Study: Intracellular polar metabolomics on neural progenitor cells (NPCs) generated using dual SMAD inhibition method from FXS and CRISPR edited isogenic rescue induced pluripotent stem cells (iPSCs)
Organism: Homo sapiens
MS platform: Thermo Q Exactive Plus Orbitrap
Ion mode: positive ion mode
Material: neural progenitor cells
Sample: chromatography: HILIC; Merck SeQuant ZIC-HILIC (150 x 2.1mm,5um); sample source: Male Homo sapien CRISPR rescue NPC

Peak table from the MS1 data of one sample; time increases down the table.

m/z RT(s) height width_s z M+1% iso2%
180.113 890 3.2e4 10 - - -
198.080 891 5.7e4 54 - - -
248.113 891 3.9e4 16 - - -
150.091 893 4.7e4 122 - - -
146.165 893 4.3e4 25 - - -
766.698 894 7.3e4 14 - - -
766.776 894 6.5e4 23 - - -
993.904 894 6.3e4 9 - - -
133.079 894 4.2e4 20 - - -
123.060 896 4.7e4 28 - - -
100.040 896 4.7e4 51 - - -
300.891 896 4.5e4 30 - - -
215.157 896 3.8e4 12 - - -
150.112 897 5.1e4 38 - - -
172.169 897 4.4e4 49 - - -
174.160 897 3.3e4 9 - - -
128.107 899 5.1e4 101 - - -
132.149 899 4.5e4 20 - - -
179.081 899 4.2e4 41 - - -
212.104 900 4.4e4 29 - - -
174.112 900 3.2e4 7 - - -
617.696 901 8.0e4 19 - - -
178.072 901 5.3e4 61 - - -
994.106 901 4.9e4 10 - - -
122.060 901 4.6e4 12 - - -
209.092 901 4.6e4 7 - - -
78.897 901 3.3e4 17 - - -
621.819 904 6.1e4 13 - - -
714.641 904 5.9e4 9 - - -
193.122 904 5.4e4 71 - - -
830.754 904 5.3e4 13 - - -
148.108 904 4.7e4 107 - - -
429.278 904 4.6e4 100 - - -
128.090 904 4.3e4 36 - - -
712.007 906 7.6e4 32 - - -
212.105 906 4.5e4 30 - - -
123.060 906 4.2e4 20 - - -
107.070 906 3.3e4 16 - - -
618.448 907 7.9e4 10 - - -
126.066 907 5.4e4 93 - - -
182.092 907 5.4e4 145 - - -
251.160 907 5.3e4 81 - - -
122.096 907 4.4e4 85 - - -
164.070 907 4.2e4 14 - - -
160.116 907 4.2e4 16 - - -
119.086 909 1.1e5 127 - - -
83.086 909 4.5e4 41 - - -
710.792 910 7.0e4 72 - - -
210.112 910 4.1e4 16 - - -
178.086 910 3.7e4 28 - - -
712.077 912 1.1e5 6 - - -
744.860 912 8.9e4 17 - - -
383.217 912 4.5e4 39 - - -
209.092 912 4.4e4 17 - - -
156.991 912 4.4e4 80 - - -
177.095 912 4.2e4 20 - - -
171.138 912 3.4e4 23 - - -
993.905 913 7.2e4 7 - - -
147.068 913 4.6e4 120 - - -
197.128 913 4.2e4 23 - - -
210.133 913 3.6e4 28 - - -
248.113 914 5.8e4 19 - - -
714.808 914 5.4e4 13 - - -
120.066 914 4.7e4 75 - - -
268.119 914 4.4e4 12 - - -
454.869 914 2.9e4 7 - - -
714.974 916 6.4e4 13 - - -
142.050 916 5.2e4 193 - - -
168.102 916 4.0e4 9 - - -
120.081 916 3.8e4 30 - - -
78.881 916 3.7e4 29 - - -
152.107 916 3.5e4 14 - - -
119.086 917 1.2e5 41 - - -
766.775 917 6.8e4 22 - - -
185.128 917 5.8e4 198 - - -
150.055 917 4.3e4 30 - - -
313.175 917 4.3e4 39 - - -
128.143 917 3.7e4 16 - - -
823.928 919 3.9e4 13 - - -
91.055 922 9.3e4 23 - - -
81.070 922 3.5e4 19 - - -
360.149 923 4.9e4 20 - - -
128.090 923 4.3e4 13 - - -
174.160 923 4.1e4 45 - - -
178.035 923 3.3e4 10 - - -
712.148 925 8.5e4 19 - - -
148.116 925 4.5e4 106 - - -
830.421 926 6.6e4 12 - - -
123.051 926 5.2e4 33 - - -
206.102 926 4.4e4 29 - - -
180.044 926 3.8e4 14 - - -
97.084 926 3.3e4 17 - - -
123.060 928 4.8e4 10 - - -
148.087 928 3.8e4 16 - - -
317.934 928 3.6e4 13 - - -
163.144 928 3.1e4 13 - - -
205.086 929 4.2e4 33 - - -
137.107 929 4.1e4 19 - - -
250.093 930 4.2e4 9 - - -
154.097 930 3.5e4 28 - - -
197.092 932 5.4e4 38 - - -
269.211 932 5.3e4 130 - - -
166.064 932 5.2e4 91 - - -
172.169 932 5.0e4 26 - - -
152.082 932 3.8e4 32 - - -
120.091 933 5.0e4 70 - - -
618.448 933 4.6e4 12 - - -
233.914 935 5.3e4 48 - - -
105.066 935 3.3e4 20 - - -
617.696 936 6.8e4 13 - - -
109.101 936 4.4e4 16 - - -
128.090 938 3.4e4 10 - - -
248.112 938 3.1e4 13 - - -
272.185 939 5.0e4 96 - - -
279.101 939 4.5e4 17 - - -
178.086 939 4.3e4 16 - - -
192.138 941 5.2e4 55 - - -
125.060 941 4.5e4 19 - - -
714.642 942 5.3e4 23 - - -
97.029 942 4.9e4 55 - - -
122.086 942 4.7e4 32 - - -
145.049 942 4.4e4 39 - - -
180.138 942 4.2e4 26 - - -
621.192 943 2.1e5 32 - - -
714.557 943 7.6e4 23 - - -
123.060 943 5.8e4 19 - - -
193.122 943 4.6e4 39 - - -
178.035 943 4.4e4 17 - - -
209.092 943 4.4e4 13 - - -
150.027 943 3.6e4 10 - - -
121.076 943 3.4e4 13 - - -
268.118 945 5.1e4 10 - - -
212.105 945 4.2e4 16 - - -
137.107 945 4.0e4 9 - - -
136.067 945 3.9e4 25 - - -
250.093 946 7.0e4 10 - - -
158.117 946 4.4e4 39 - - -
133.079 946 4.3e4 22 - - -
100.040 946 3.8e4 36 - - -
208.133 946 3.7e4 22 - - -
215.157 948 5.1e4 12 - - -
81.070 948 4.3e4 14 - - -
177.095 948 4.0e4 14 - - -
188.139 948 3.7e4 14 - - -
200.092 949 5.0e4 68 - - -
150.055 949 4.3e4 25 - - -
78.881 949 4.0e4 46 - - -
235.913 951 5.4e4 38 - - -
223.154 951 4.7e4 51 - - -
141.121 951 4.0e4 83 - - -
779.699 952 8.7e4 12 - - -
994.105 952 7.7e4 10 - - -
105.045 952 3.9e4 16 - - -
174.076 952 3.4e4 32 - - -
621.819 954 8.4e4 32 - - -
714.725 955 9.1e4 14 - - -
147.984 955 4.1e4 16 - - -
123.051 956 5.4e4 43 - - -
109.101 956 5.0e4 41 - - -
705.795 956 5.0e4 9 - - -
110.097 956 4.0e4 12 - - -
193.097 958 5.0e4 19 - - -
268.119 958 4.5e4 10 - - -
180.044 958 4.1e4 19 - - -
172.112 958 4.0e4 14 - - -
178.134 958 3.8e4 13 - - -
149.013 959 6.4e4 70 - - -
210.133 959 4.1e4 16 - - -
346.982 959 3.8e4 9 - - -
198.112 959 3.7e4 13 - - -
432.887 959 3.6e4 10 - - -
142.142 959 3.2e4 16 - - -
313.175 961 4.2e4 9 - - -
189.160 961 4.0e4 17 - - -
188.139 962 3.8e4 10 - - -
200.058 964 3.2e4 12 - - -
714.558 965 7.1e4 16 - - -
149.096 965 4.0e4 13 - - -
119.086 967 1.1e5 25 - - -
117.066 968 3.9e4 12 - - -
240.142 968 3.7e4 9 - - -
91.055 970 1.0e5 36 - - -
191.081 970 3.9e4 10 - - -
163.075 970 3.5e4 23 - - -
152.107 972 3.7e4 19 - - -
230.139 974 3.7e4 16 - - -
137.107 975 4.5e4 9 - - -
163.144 977 3.4e4 10 - - -
178.072 978 4.5e4 30 - - -
152.082 978 3.7e4 9 - - -
133.134 978 3.2e4 7 - - -
127.087 984 5.2e5 129 - - -
